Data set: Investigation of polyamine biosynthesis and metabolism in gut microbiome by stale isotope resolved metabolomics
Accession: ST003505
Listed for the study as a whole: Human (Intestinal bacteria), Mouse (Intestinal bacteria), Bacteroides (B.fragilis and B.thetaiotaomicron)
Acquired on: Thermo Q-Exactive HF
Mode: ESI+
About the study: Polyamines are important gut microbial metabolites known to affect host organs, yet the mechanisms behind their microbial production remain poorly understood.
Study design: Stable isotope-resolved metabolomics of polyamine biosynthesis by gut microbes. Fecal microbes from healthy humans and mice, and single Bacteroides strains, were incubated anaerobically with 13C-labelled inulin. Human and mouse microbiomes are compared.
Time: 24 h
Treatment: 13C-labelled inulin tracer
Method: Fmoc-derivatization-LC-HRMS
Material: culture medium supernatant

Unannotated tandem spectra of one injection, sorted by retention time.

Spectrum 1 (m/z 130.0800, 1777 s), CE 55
125.5863 ... 100, 114.5714 ... 95, 50.9235 ... 87, 65.0737 ... 83, 57.2857 ... 82, 66.9184 ... 79

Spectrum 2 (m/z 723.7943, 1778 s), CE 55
141.0849 ... 100, 253.4795 ... 85, 79.6750 ... 74, 110.1573 ... 70, 67.6752 ... 68, 76.5343 ... 63, 58.3436 ... 55

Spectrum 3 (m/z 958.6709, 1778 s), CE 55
192.6011 ... 100, 258.6601 ... 92, 172.3321 ... 85, 92.9767 ... 83, 244.5945 ... 83, 125.5423 ... 81, 185.8219 ... 80, 93.2799 ... 74

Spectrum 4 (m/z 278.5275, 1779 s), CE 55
139.9122 ... 100, 111.8955 ... 91, 88.1155 ... 83, 91.0807 ... 80

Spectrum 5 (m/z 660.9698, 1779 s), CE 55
499.4915 ... 100, 168.8488 ... 93, 91.9887 ... 91, 124.0369 ... 90, 462.0782 ... 88, 83.0522 ... 85

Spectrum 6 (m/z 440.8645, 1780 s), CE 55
103.4496 ... 100, 243.6231 ... 95, 67.1435 ... 88, 73.3943 ... 86, 69.0459 ... 85, 79.7807 ... 85

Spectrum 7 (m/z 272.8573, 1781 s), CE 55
261.7997 ... 100, 218.8310 ... 86, 90.2096 ... 86, 92.3367 ... 85, 210.4320 ... 80, 111.3660 ... 80, 95.5252 ... 78, 88.2222 ... 77, 92.4623 ... 76, 75.3455 ... 73, 62.8191 ... 72

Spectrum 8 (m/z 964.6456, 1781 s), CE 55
207.2175 ... 100, 461.0637 ... 99, 948.2408 ... 95, 124.1381 ... 92, 184.8603 ... 80

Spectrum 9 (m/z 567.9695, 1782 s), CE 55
186.3272 ... 100, 114.6740 ... 98, 406.4683 ... 91, 84.5677 ... 89, 104.0249 ... 88, 270.3275 ... 86, 117.7515 ... 86, 95.2690 ... 82, 99.7780 ... 81, 93.6365 ... 79, 94.1604 ... 78

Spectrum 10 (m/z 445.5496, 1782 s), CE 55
226.1773 ... 100, 195.1625 ... 94, 69.8914 ... 84, 87.9180 ... 77

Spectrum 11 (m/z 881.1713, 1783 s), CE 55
577.0649 ... 100, 790.5181 ... 100, 829.0284 ... 96, 256.2450 ... 92, 274.2740 ... 92, 250.0179 ... 77, 75.9539 ... 72, 135.8811 ... 71

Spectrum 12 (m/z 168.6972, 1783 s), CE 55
114.7101 ... 100, 53.0436 ... 86, 78.5706 ... 80, 55.9779 ... 78, 62.0142 ... 77
